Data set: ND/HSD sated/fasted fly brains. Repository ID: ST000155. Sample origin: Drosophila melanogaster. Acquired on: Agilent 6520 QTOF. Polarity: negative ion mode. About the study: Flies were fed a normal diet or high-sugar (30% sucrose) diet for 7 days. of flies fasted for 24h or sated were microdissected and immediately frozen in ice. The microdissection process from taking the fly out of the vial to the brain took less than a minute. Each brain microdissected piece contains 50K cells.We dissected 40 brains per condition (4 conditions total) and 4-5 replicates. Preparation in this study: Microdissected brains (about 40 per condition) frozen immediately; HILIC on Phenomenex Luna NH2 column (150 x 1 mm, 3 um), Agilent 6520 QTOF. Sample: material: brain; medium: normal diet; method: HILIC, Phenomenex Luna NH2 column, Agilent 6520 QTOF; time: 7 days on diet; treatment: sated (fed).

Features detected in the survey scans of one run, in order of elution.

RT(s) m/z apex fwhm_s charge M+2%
8 475.839 8.0e2 13 - -
10 210.925 2.7e3 87 - -
19 193.052 8.3e2 17 - -
28 193.054 1.1e3 37 - -
35 337.901 1.1e3 6 - -
36 233.046 1.1e3 13 - -
39 150.936 8.0e2 23 - -
40 186.973 8.9e2 45 - -
43 234.922 1.2e3 36 - -
43 205.157 8.3e2 10 - -
44 247.047 1.7e3 41 - -
45 397.864 8.6e2 54 - -
46 435.083 1.2e3 24 - -
46 227.203 8.2e2 12 - -
47 233.043 1.3e3 11 - -
49 134.974 8.3e2 12 - -
53 310.901 1.3e3 30 - -
56 1015.983 1.2e3 61 - -
59 186.976 8.0e2 8 - -
65 285.046 1.1e3 69 - -
65 141.018 9.9e2 13 - -
67 312.905 9.4e2 44 - -
70 177.040 8.4e2 21 - -
71 176.046 1.7e3 9 - -
71 233.045 1.2e3 36 - -
74 968.000 2.0e3 100 1 -
74 254.904 8.3e2 33 - -
78 396.863 1.8e3 28 - -
81 150.939 8.4e2 15 - -
87 192.902 1.3e3 19 - -
88 194.938 1.9e3 89 - -
88 247.046 1.8e3 21 - -
88 234.921 1.1e3 29 - -
89 193.054 1.3e3 30 - -
89 120.037 8.2e2 20 - -
90 177.041 8.6e2 17 - -
94 233.925 1.1e3 6 - -
96 597.482 1.7e3 5 - -
98 598.506 1.3e3 12 - -
98 653.302 1.2e3 12 1 -
98 571.480 1.0e3 5 - -
98 459.327 9.4e2 7 - -
99 698.415 2.1e3 9 1 -
99 447.132 1.7e3 12 - -
99 285.100 1.6e3 103 - -
99 585.343 1.1e3 11 - -
99 235.182 9.6e2 5 - -
99 651.521 8.0e2 6 - -
100 596.528 2.8e3 10 - -
100 165.040 1.4e3 8 - -
100 595.536 1.2e3 9 - -
100 508.473 1.1e3 7 - -
100 714.410 9.9e2 8 - -
101 535.520 1.5e3 7 - -
101 699.302 1.2e3 7 - -
101 592.566 8.6e2 7 - -
101 534.490 8.2e2 6 - -
101 396.347 8.1e2 9 - -
102 426.358 3.6e3 10 1 -
102 283.275 3.1e3 7 - -
102 366.337 2.8e3 6 - -
102 316.243 8.9e2 7 - -
103 323.234 3.5e3 8 1 -
103 402.314 2.1e3 7 1 -
103 544.454 1.5e3 9 - -
103 242.178 1.2e3 9 - -
103 546.453 1.1e3 6 - -
103 152.929 1.1e3 7 - -
103 570.472 1.0e3 10 - -
103 628.542 9.9e2 11 - -
103 360.194 9.3e2 7 - -
103 177.039 8.6e2 11 - -
103 314.081 8.2e2 7 - -
104 186.113 3.5e3 8 - -
104 292.228 3.4e3 8 1 -
104 413.290 2.9e3 8 1 -
104 340.284 2.6e3 10 - -
104 254.247 2.3e3 8 - -
104 415.305 1.9e3 9 - -
104 571.490 1.8e3 6 - -
104 295.139 1.7e3 6 - -
104 377.222 1.5e3 8 - -
104 308.293 1.3e3 10 - -
104 832.600 1.1e3 9 1 -
104 411.278 1.0e3 19 - -
104 348.231 9.7e2 7 - -
104 339.230 9.3e2 6 - -
104 367.214 8.5e2 5 - -
105 387.272 2.1e3 7 - -
105 332.232 1.9e3 7 - -
105 804.576 1.4e3 7 1 -
105 830.601 1.2e3 5 - -
105 251.114 1.2e3 6 - -
105 297.047 1.2e3 19 - -
105 247.050 1.2e3 13 - -
105 659.476 1.0e3 6 - -
105 758.561 8.2e2 14 - -
106 838.560 2.3e3 9 1 -
106 764.533 1.7e3 33 1 87
106 828.573 1.3e3 7 1 -
106 312.252 1.2e3 6 - -
106 267.052 1.0e3 9 - -
106 723.495 1.0e3 18 - -
107 255.090 1.4e3 4 - -
107 700.498 9.7e2 12 - -
107 672.473 9.5e2 10 - -
107 235.178 8.9e2 13 - -
108 762.530 1.2e3 13 1 -
109 578.346 3.3e3 8 1 -
109 582.345 2.7e3 8 1 20
109 556.322 2.4e3 6 - -
109 552.330 2.3e3 8 - -
109 210.917 1.6e3 32 - -
109 693.449 1.1e3 13 - -
109 138.941 9.9e2 36 - -
110 554.323 3.2e3 7 - -
110 325.018 1.5e3 6 - -
110 286.912 1.4e3 9 - -
110 208.935 1.1e3 6 - -
111 247.045 2.0e3 7 - -
111 121.030 1.3e3 15 - -
112 249.029 9.7e2 5 - -
112 134.970 9.7e2 7 - -
112 1030.020 8.5e2 14 - -
112 327.020 8.2e2 15 - -
113 736.488 2.2e3 10 1 -
113 199.170 1.3e3 29 - -
113 310.239 1.2e3 13 - -
113 826.536 1.0e3 17 - -
113 188.938 8.1e2 28 - -
114 659.509 3.0e3 11 - -
114 688.528 2.3e3 11 - -
114 141.016 1.7e3 27 - -
114 685.525 9.4e2 15 - -
114 686.481 9.1e2 9 - -
114 721.479 8.6e2 37 - -
114 759.235 8.4e2 11 - -
115 679.317 2.1e3 17 1 -
115 581.342 1.9e3 21 - -
115 661.521 9.2e2 21 - -
116 431.140 2.8e3 16 - -
116 689.545 1.4e3 11 - -
116 702.540 1.2e3 8 1 -
116 743.237 8.3e2 16 - -
116 826.528 8.2e2 13 - -
116 270.036 8.1e2 13 - -
117 698.412 1.8e3 7 - -
117 698.488 1.6e3 10 - -
117 459.321 1.1e3 9 - -
118 660.510 1.5e3 10 - -
118 171.137 1.4e3 31 - -
118 341.282 1.2e3 8 - -
118 595.534 1.1e3 12 - -
118 360.193 9.4e2 10 - -
118 411.272 9.4e2 28 - -
118 768.544 8.6e2 19 - -
119 426.358 3.1e3 30 1 -
119 255.235 3.0e3 26 - -
119 627.537 1.8e3 29 - -
119 535.516 1.6e3 19 - -
119 524.274 1.0e3 13 - -
119 529.459 8.8e2 19 - -
119 209.068 8.5e2 39 - -
119 569.455 8.2e2 5 - -
120 794.553 3.1e3 33 1 23
120 596.527 2.7e3 24 - -
120 698.440 2.0e3 10 - -
120 459.326 1.3e3 24 1 -
120 338.268 1.1e3 12 - -
120 176.928 9.6e2 19 - -
120 325.093 9.0e2 23 - -
120 563.540 8.5e2 20 - -
120 373.278 8.4e2 6 - -
121 134.965 1.2e3 30 - -
121 396.347 9.7e2 27 - -
122 313.090 2.3e3 15 - -
122 849.603 1.2e3 15 - -
122 745.555 1.1e3 24 - -
122 122.967 1.0e3 34 - -
122 447.130 9.6e2 11 - -
122 208.068 8.1e2 6 - -
123 340.284 3.2e3 31 - -
123 625.547 2.6e3 26 - -
123 848.603 2.6e3 21 1 -
123 372.277 2.3e3 34 - -
123 165.036 1.4e3 21 - -
123 297.052 1.4e3 20 - -
123 852.539 1.3e3 36 - -
123 508.476 1.1e3 21 - -
123 324.231 1.0e3 22 - -
123 282.119 9.0e2 22 - -
123 386.255 8.4e2 24 - -
124 571.492 3.5e3 28 - -
124 599.517 2.8e3 25 - -
124 626.555 1.9e3 23 - -
124 604.523 1.8e3 29 - -
124 199.167 1.7e3 33 - -
124 711.305 1.5e3 24 - -
124 339.230 1.3e3 30 - -
124 367.213 1.2e3 26 - -
124 312.082 1.2e3 23 - -
124 194.037 1.0e3 27 - -
125 253.216 3.6e3 28 - -
125 186.113 3.5e3 32 - -
125 239.064 2.7e3 32 - -
125 366.337 2.4e3 28 - -
125 295.140 2.2e3 31 - -
125 387.274 2.2e3 28 - -
125 570.467 1.7e3 26 - -
125 592.565 1.4e3 19 1 -
125 388.273 1.1e3 26 - -
125 373.051 9.9e2 24 - -
125 247.168 8.5e2 25 - -
126 628.543 3.5e3 24 - -
126 227.200 2.6e3 37 - -
126 566.548 2.3e3 21 1 -
126 597.495 2.0e3 23 - -
126 295.247 2.0e3 35 - -
126 415.304 1.7e3 28 - -
126 673.477 1.3e3 28 - -
126 725.509 1.2e3 23 - -
126 734.397 1.2e3 25 1 -
126 554.329 1.0e3 6 - -
126 360.194 1.0e3 5 - -
126 192.902 9.8e2 35 - -
126 806.571 8.9e2 22 - -
126 439.316 8.1e2 17 - -
127 413.290 2.5e3 29 - -
127 313.094 2.1e3 8 - -
127 695.454 1.8e3 13 - -
127 576.492 1.5e3 24 - -
127 830.599 1.2e3 17 - -
127 582.340 1.1e3 16 - -
127 267.053 1.1e3 23 - -
127 170.118 1.1e3 37 - -
127 373.272 9.7e2 7 - -
127 823.583 9.6e2 36 - -
127 878.555 9.4e2 33 - -
127 447.137 9.4e2 18 - -
127 806.563 9.3e2 18 - -
127 689.556 9.0e2 10 - -
127 782.560 8.9e2 32 - -
127 833.592 8.5e2 22 - -
128 323.234 3.5e3 31 - -
128 298.258 2.6e3 26 - -
128 598.503 2.4e3 27 - -
128 544.451 2.1e3 28 - -
128 219.175 1.8e3 31 - -
128 671.463 1.6e3 36 - -
128 355.266 1.6e3 33 - -
128 758.566 1.5e3 21 1 34
128 630.547 1.5e3 26 - -
128 393.211 1.3e3 31 - -
128 581.345 1.3e3 14 - -
128 374.290 1.1e3 18 - -
128 618.515 1.0e3 24 - -
128 379.220 8.2e2 16 - -
129 223.028 3.0e3 30 - -
129 310.239 2.7e3 31 1 -
129 546.458 1.4e3 27 - -
129 723.494 1.4e3 17 1 -
129 226.988 1.4e3 40 - -
129 578.347 1.3e3 9 1 -
129 98.952 1.2e3 41 - -
129 156.949 1.2e3 27 - -
129 242.176 1.1e3 30 - -
129 269.101 9.9e2 27 - -
129 389.267 9.8e2 11 - -
129 784.574 9.6e2 26 1 -
129 616.509 9.4e2 18 - -
129 352.242 9.0e2 30 - -
129 375.208 8.3e2 20 - -
130 251.115 2.5e3 29 - -
130 812.543 1.7e3 34 1 -
130 832.585 1.6e3 27 - -
130 165.040 1.5e3 19 - -
130 834.585 1.2e3 21 - -
130 362.211 1.0e3 24 - -
130 590.491 1.0e3 25 - -
130 194.038 9.4e2 20 - -
131 313.089 2.7e3 11 - -
131 312.253 2.4e3 33 - -
131 697.478 2.3e3 36 - -
131 421.155 2.2e3 37 - -
131 575.489 2.1e3 26 - -
131 332.233 2.0e3 29 - -
131 290.212 1.6e3 32 - -
131 385.179 1.3e3 37 - -
131 543.461 1.2e3 10 - -
131 151.036 1.1e3 7 - -
131 830.585 9.0e2 9 - -
132 276.233 2.7e3 37 - -
132 699.491 2.5e3 28 1 -
132 629.544 1.7e3 25 - -
132 545.454 1.1e3 25 - -
132 237.097 1.1e3 32 - -
132 309.298 9.9e2 26 - -
132 316.242 9.3e2 34 - -
133 445.199 2.3e3 42 - -
133 279.111 1.8e3 27 - -
133 268.109 1.8e3 30 - -
133 348.229 1.8e3 25 - -
133 402.312 1.7e3 18 - -
133 330.221 1.5e3 21 - -
133 308.223 1.4e3 35 - -
133 578.343 1.3e3 12 - -
133 302.283 1.2e3 27 - -
133 310.306 1.2e3 11 - -
133 854.556 1.0e3 36 - -
133 225.185 9.2e2 17 - -
133 333.234 9.1e2 14 - -
133 423.154 8.5e2 19 - -
134 377.220 1.7e3 26 - -
134 756.552 1.3e3 37 - -
134 350.237 1.2e3 21 - -
134 364.224 1.1e3 26 - -
134 374.287 1.1e3 20 - -
134 334.232 8.9e2 23 - -
135 554.320 9.9e2 14 - -
136 225.060 2.1e3 14 1 -
136 391.201 1.3e3 14 - -
136 582.346 9.5e2 9 - -
137 308.295 2.9e3 27 - -
137 297.262 2.5e3 36 - -
137 135.010 8.0e2 21 - -
138 223.080 2.0e3 31 1 -
138 277.226 1.1e3 15 - -
139 221.070 8.7e2 18 - -
139 168.997 8.0e2 16 - -
140 123.012 1.8e3 21 - -
140 186.973 1.8e3 34 - -
140 156.947 9.2e2 13 - -
140 373.276 8.2e2 17 - -
143 225.062 1.8e3 12 - -
143 350.242 1.2e3 11 - -
143 174.954 1.0e3 26 - -
144 168.963 8.3e2 33 - -
145 178.087 1.9e3 8 - -
145 135.047 1.8e3 23 - -
145 155.946 1.2e3 16 - -
145 387.274 8.3e2 6 - -
146 255.239 2.5e3 8 - -
146 253.219 2.0e3 11 - -
146 314.269 1.5e3 36 1 -
146 328.248 1.0e3 13 - -
147 997.012 3.2e3 18 - -
147 983.993 2.5e3 18 - -
147 121.030 1.2e3 30 - -
147 293.229 1.1e3 8 - -
147 357.282 9.0e2 5 - -
147 940.006 8.9e2 19 - -
148 159.083 2.6e3 11 - -
148 374.291 8.0e2 9 - -
149 158.086 9.8e2 13 - -
149 409.308 9.4e2 6 - -
150 727.540 1.1e3 20 - -
151 482.327 2.7e3 7 1 -
151 1000.923 2.6e3 24 - -
151 212.073 1.5e3 12 - -
151 727.995 1.4e3 18 - -
151 969.000 1.3e3 19 - -
151 691.975 1.2e3 33 - -
151 120.038 9.3e2 32 - -
151 129.091 8.4e2 37 - -
151 183.145 8.2e2 7 - -
151 167.143 8.0e2 10 - -
151 1042.037 8.0e2 16 - -
153 758.567 1.1e3 11 - -
153 673.473 8.5e2 11 1 -
154 1033.987 3.0e3 22 1 -
154 794.549 2.8e3 11 1 23
154 1015.984 2.7e3 18 1 -
154 832.582 8.6e2 10 - -
155 1031.980 1.0e3 19 - -
155 804.573 8.8e2 12 - -
155 806.573 8.2e2 15 - -
156 235.180 3.2e3 18 - -
157 278.175 2.6e3 9 - -
157 788.542 2.4e3 12 1 -
157 92.027 1.7e3 11 - -
157 303.203 1.6e3 12 - -
157 115.076 1.3e3 33 - -
157 838.552 9.3e2 12 1 -
157 183.149 8.7e2 15 - -
158 815.559 1.9e3 13 - -
158 764.531 1.2e3 8 1 98
159 401.299 1.3e3 5 - -
159 341.279 9.9e2 6 - -
160 506.324 2.2e3 6 1 -
160 279.245 1.6e3 11 - -
160 518.324 9.4e2 7 - -
161 614.313 3.5e3 6 1 -
161 504.308 3.2e3 6 1 -
161 409.235 2.5e3 6 1 -
161 590.311 2.4e3 5 1 -
161 480.309 2.2e3 5 1 -
161 530.296 2.0e3 7 1 -
161 459.252 1.2e3 6 - -
161 431.217 1.2e3 6 - -
161 460.258 1.1e3 7 - -
